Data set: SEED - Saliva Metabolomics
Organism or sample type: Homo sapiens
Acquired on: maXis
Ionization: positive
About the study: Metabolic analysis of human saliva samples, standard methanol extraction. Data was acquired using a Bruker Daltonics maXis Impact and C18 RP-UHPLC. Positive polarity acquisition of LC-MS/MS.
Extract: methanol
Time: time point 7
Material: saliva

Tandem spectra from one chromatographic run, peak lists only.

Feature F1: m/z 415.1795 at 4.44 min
178.037	100
150.041	16
179.039	10
137.065	6
310.100	4
180.033	4
415.181	3
191.045	3

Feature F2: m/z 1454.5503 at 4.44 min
729.411	100
1454.549	61
730.414	46
535.302	41
632.357	27
438.246	24
614.345	15
731.417	14
536.304	14
876.483	13
1167.033	12
633.360	12
1166.832	11
1167.234	10
1167.433	8
1259.368	7
439.250	7
1259.032	7
877.485	7
1259.701	7
1226.672	7
1166.633	6
615.349	6
341.192	6
1226.171	6
420.236	5
1227.173	5
1167.633	5

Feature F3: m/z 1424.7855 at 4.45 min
632.356	100
438.246	40
633.358	33
535.302	29
341.192	19
729.412	11
439.250	9
536.302	8
779.426	8
634.361	7
244.137	6
1259.034	4
342.193	4
1259.371	4
780.428	3
730.416	3
264.179	3
1226.666	3
195.116	3
1259.693	3
614.344	3
1258.704	3
126.059	2
440.251	2
517.291	2
420.236	2
167.123	2

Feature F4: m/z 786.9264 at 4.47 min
258.116	100
147.081	66
241.089	53
276.126	48
130.054	39
200.145	33
534.309	19
228.141	19
240.105	14
223.078	12
534.811	11
259.117	11
104.056	11
229.124	10
375.197	10
362.111	8
341.229	8
611.380	8
84.048	8
724.465	8
599.830	7
242.091	6
461.182	5
86.099	5
277.128	5
201.131	5
213.094	5
212.109	5

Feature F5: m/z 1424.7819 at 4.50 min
632.355	100
438.247	49
633.359	40
535.301	28
341.192	20
729.410	15
439.248	12
536.302	11
634.358	11
779.421	8
244.135	7
195.117	6
264.180	5
1259.042	5
730.412	5
1259.705	5
780.435	5
342.195	4
1259.377	4
614.348	4
1258.685	4
167.121	4
557.324	3
361.232	3
440.249	3
876.486	3
420.236	3
585.323	3

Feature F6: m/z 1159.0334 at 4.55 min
729.406	100
535.298	69
438.244	66
632.353	47
730.408	43
614.341	38
876.480	30
226.124	24
557.320	23
341.189	23
732.386	22
536.300	21
318.154	20
472.229	20
420.232	19
116.073	19
323.180	18
155.085	17
633.352	17
615.345	17
517.290	17
875.477	15
585.313	15
268.172	15
415.236	15
264.177	15
195.118	14
439.247	13

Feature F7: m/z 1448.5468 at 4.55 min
729.407	100
535.299	41
730.411	40
632.353	29
438.244	26
614.343	13
536.301	13
633.356	9
876.480	9
731.416	9
439.246	7
1259.024	7
1259.358	6
877.483	6
1259.699	6
615.343	6
226.124	5
341.187	5
264.176	5
420.234	4
732.397	4
517.285	4
1258.693	3
1260.035	3
1445.125	3
195.118	3
1444.795	3
1444.469	3

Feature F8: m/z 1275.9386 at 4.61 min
1121.946	100
696.386	92
1122.280	87
729.408	76
1121.612	76
1122.615	47
535.298	46
697.389	41
1275.936	36
438.245	35
1121.277	34
632.353	33
730.410	32
195.117	31
1056.910	31
1024.551	30
1057.247	29
1122.949	28
1057.578	27
126.058	27
1025.550	27
1018.555	26
233.133	22
1127.269	22
261.128	20
1126.936	18
302.157	18
167.122	18

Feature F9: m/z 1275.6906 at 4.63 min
1121.946	100
696.384	96
1121.610	86
729.408	81
1122.278	76
1122.615	50
697.388	45
535.298	45
1057.242	39
438.245	37
730.411	37
1275.684	35
632.354	34
1056.910	34
195.118	34
1121.276	34
1024.546	32
1018.554	30
126.058	29
233.134	26
1057.579	24
1122.951	23
1019.559	19
1025.550	19
302.156	19
261.131	18
860.466	17
614.343	16

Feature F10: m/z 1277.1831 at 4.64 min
696.385	100
729.406	83
1121.610	81
1121.944	81
1122.277	62
1275.679	61
1275.427	54
535.299	42
697.389	40
1121.280	38
1056.910	37
1277.185	37
438.245	36
1275.184	36
1122.612	36
1024.547	34
632.352	32
730.411	31
126.058	29
195.118	29
233.133	28
1057.240	26
261.131	26
1018.557	25
1126.937	24
702.373	23
1127.601	22
1127.268	21

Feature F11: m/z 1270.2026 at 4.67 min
729.406	100
535.299	73
696.387	54
438.243	48
730.410	46
632.353	39
1121.948	28
1121.614	27
697.387	26
1122.280	24
536.301	24
614.344	22
195.117	22
1018.558	21
1024.539	20
126.058	19
1121.276	18
731.413	17
633.359	17
439.246	16
226.122	15
341.190	15
1025.551	15
1122.614	14
274.161	13
1019.561	13
302.156	13
420.233	13

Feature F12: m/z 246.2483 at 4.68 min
246.249	100
228.239	12
170.057	11
106.089	11
70.068	6
88.081	4
124.090	3
209.064	3

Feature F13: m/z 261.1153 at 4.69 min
131.004	100
149.016	29
112.994	16
166.981	11
167.024	9
164.933	5
100.994	5
261.113	4
203.002	4

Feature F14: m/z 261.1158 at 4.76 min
131.006	100
149.015	62
110.074	40
167.027	15
112.993	8
95.064	8
166.982	8
132.008	8
214.219	7
184.997	6
91.063	5
84.083	5
136.078	5

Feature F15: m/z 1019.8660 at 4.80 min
136.078	100
120.084	41
212.108	20
129.105	19
86.098	18
297.201	15
110.075	14
159.096	14
774.893	11
187.148	11
325.194	11
199.186	10
137.083	9
612.803	8
119.049	8
279.100	8
284.145	8
187.076	8
226.125	8
488.255	7
718.845	7
789.924	7
278.121	7
718.352	7
625.318	6
228.138	6
660.348	6
285.139	6

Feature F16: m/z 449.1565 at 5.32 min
337.031	100
393.093	57
394.095	13
338.038	13
163.016	8
227.051	5
339.041	5
236.973	4
175.021	4
131.003	4
147.120	4
151.019	3

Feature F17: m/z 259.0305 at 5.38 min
131.005	100
149.016	44
167.026	21
184.992	9
100.992	8
98.980	7
166.983	6
112.992	5

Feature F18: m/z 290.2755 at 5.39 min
242.253	100
290.274	35
110.074	20
88.079	12
131.002	7
243.254	6
111.076	5
83.064	4

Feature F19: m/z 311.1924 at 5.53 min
209.122	100
191.110	26
237.116	22
153.058	20
210.124	9
110.073	9
109.032	8
131.006	7
181.129	6
111.045	6
181.056	6
83.052	5
119.086	5
110.035	4
163.114	4
182.132	4

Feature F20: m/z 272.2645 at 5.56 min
272.264	100
104.073	25
131.003	9
110.077	5

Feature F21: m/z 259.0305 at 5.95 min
131.004	100
149.015	45
167.024	13
166.981	12
100.995	5
112.997	4
98.978	4

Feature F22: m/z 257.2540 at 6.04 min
131.005	100
149.016	49
167.027	11
166.981	10
112.994	9
146.062	6
223.049	5
164.932	5

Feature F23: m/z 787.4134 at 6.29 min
184.078	100
605.561	28
185.080	12
606.564	8
226.160	5
603.532	4
125.003	4
129.104	4
226.123	4
86.098	4
84.049	3
352.285	3
186.088	3

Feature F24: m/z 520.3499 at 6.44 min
184.076	100
104.110	30
520.347	16
86.096	8
125.003	7
185.079	5
258.116	5
371.172	4
502.333	4
337.284	4
503.336	3
105.112	2
145.014	2

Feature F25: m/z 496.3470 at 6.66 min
184.077	100
104.109	20
496.345	11
478.336	7
125.000	5

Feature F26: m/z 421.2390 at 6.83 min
421.239	100
321.149	61
146.984	42
221.058	27
419.188	18
322.155	9
203.047	9
141.091	5
323.159	2
222.063	2
285.116	1

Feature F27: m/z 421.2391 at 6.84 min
421.238	100
419.190	86
321.150	53
146.984	46
221.059	33
203.047	10
322.150	7
285.113	6
222.062	4
80.951	3
241.183	3
120.969	3
141.090	3
164.997	2

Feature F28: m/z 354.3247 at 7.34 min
184.077	100
264.273	64
125.002	18
265.275	14
86.098	9
185.081	6
98.987	5
166.068	3
81.059	3
77.009	3

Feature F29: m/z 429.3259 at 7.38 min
429.324	100
311.299	13
184.077	6
86.098	5
427.220	5
312.303	3

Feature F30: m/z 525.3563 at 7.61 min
525.357	100
199.138	6
387.240	5

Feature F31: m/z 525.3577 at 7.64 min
525.359	100
283.269	7
199.139	4

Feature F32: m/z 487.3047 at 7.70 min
375.177	100
319.114	74
263.051	39
376.180	33
320.122	10
264.275	8
371.271	6
240.031	6
431.239	4
252.155	4

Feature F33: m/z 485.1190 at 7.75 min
485.121	100
375.176	18
319.110	9
207.029	5

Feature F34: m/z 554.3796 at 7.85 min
554.378	100
551.642	7
389.258	4
90.981	3
447.299	3
552.645	3

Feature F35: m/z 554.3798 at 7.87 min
554.378	100
551.639	6

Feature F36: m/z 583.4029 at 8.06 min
583.399	100
505.339	4
447.289	3
389.260	3
209.084	2

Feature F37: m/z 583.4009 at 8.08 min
583.399	100
389.254	4
505.353	3
175.137	3
448.302	2

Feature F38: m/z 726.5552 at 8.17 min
542.500	100
337.278	96
666.493	71
184.076	65
585.530	63
339.293	51
586.534	42
543.507	41
338.286	26
667.495	22
726.565	18
146.986	17
390.284	16
109.104	14
587.536	12
164.012	11
123.118	10
680.491	9
591.601	8
95.089	8
120.968	8
163.151	7
131.085	6
85.100	6
669.486	6
149.135	5
544.515	5
99.120	5

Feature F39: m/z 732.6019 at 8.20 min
184.076	100
591.575	20
339.294	12
592.581	10
185.079	8
340.297	4
549.489	4
732.605	3
392.296	2
593.584	2
125.003	2
86.100	2
308.304	2

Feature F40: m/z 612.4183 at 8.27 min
612.421	100
505.335	4
371.243	2

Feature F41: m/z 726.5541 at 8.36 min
184.076	100
337.278	76
339.293	31
338.282	28
390.284	19
542.499	18
666.492	17
585.534	12
543.506	7
185.078	6
667.496	6
292.307	5
81.072	5
305.292	5
265.259	4
586.529	4
391.288	4
95.086	4
109.104	4
668.501	4
147.121	4
464.319	4
125.001	4
340.305	3
669.480	3
308.294	3
388.267	3
133.104	3

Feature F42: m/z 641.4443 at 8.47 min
641.440	100
447.299	3

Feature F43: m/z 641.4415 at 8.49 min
641.440	100
505.340	4
447.293	3
117.091	3
198.863	3
311.293	3

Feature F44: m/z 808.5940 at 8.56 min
184.076	100
808.590	21
146.984	20
625.523	14
749.519	11
750.522	8
626.525	6
208.001	4
751.534	4
603.540	4
185.079	4
604.547	3
627.537	3
86.098	2
337.276	2
626.599	2
750.584	2

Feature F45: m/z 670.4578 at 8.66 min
670.461	100
264.271	25
265.276	13
252.273	9
575.518	8
650.650	7
282.287	5
447.299	4
138.055	4
389.254	4
300.293	3
563.386	3
312.300	3

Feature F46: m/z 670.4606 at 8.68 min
670.460	100
264.273	23
138.057	9
650.650	9
282.283	6
265.271	5
311.299	4
204.090	4
389.251	3
169.075	3
668.681	3
331.217	3
632.664	3

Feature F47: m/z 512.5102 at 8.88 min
256.267	100
512.510	86
283.268	84
257.270	18
284.268	15
228.236	15
311.296	12
312.298	6
285.271	5
274.280	5
211.096	4
193.089	4
246.958	4

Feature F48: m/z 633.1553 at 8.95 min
633.156	100
357.074	13
299.066	7
355.075	6
358.075	6
285.014	6
225.063	6
287.014	5
356.075	5
224.067	5
301.062	4
283.052	4
223.067	4
300.065	4
226.044	3
286.014	3
343.018	3
73.047	3
269.000	3
359.033	2
373.096	2
431.094	2
149.047	2
361.031	2
288.009	2
362.038	2
302.068	2
184.081	2

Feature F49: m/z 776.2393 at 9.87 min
184.075	100
355.073	79
299.065	31
356.072	30
359.032	21
371.103	20
357.072	20
281.054	18
223.065	18
429.090	18
285.012	16
341.022	12
300.065	10
225.045	9
360.031	8
185.079	8
430.094	7
445.121	6
361.029	6
297.085	6
267.000	6
372.106	6
373.097	6
149.047	5
633.585	5
774.604	5
282.055	5
431.090	5

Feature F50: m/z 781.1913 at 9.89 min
184.075	100
781.193	83
355.075	15
357.073	11
146.983	10
389.303	8
358.070	7
356.073	7
223.066	6
373.102	6
361.029	5
431.087	5
599.505	5
430.098	5
300.064	5
299.063	5
341.020	5
224.065	5
301.064	4
195.006	4
598.562	4
225.050	4
360.030	4
125.002	4
722.551	4
429.092	3
723.498	3
185.078	3

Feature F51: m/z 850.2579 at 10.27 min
355.073	100
371.104	35
356.074	35
359.033	32
299.064	28
357.073	27
429.091	24
223.066	18
372.105	18
285.013	16
341.019	15
445.123	13
281.052	13
430.090	13
360.031	10
225.045	10
373.099	9
297.085	9
267.002	8
446.122	7
300.066	7
239.098	7
431.091	7
361.029	6
415.039	6
358.068	5
73.048	5
167.057	4
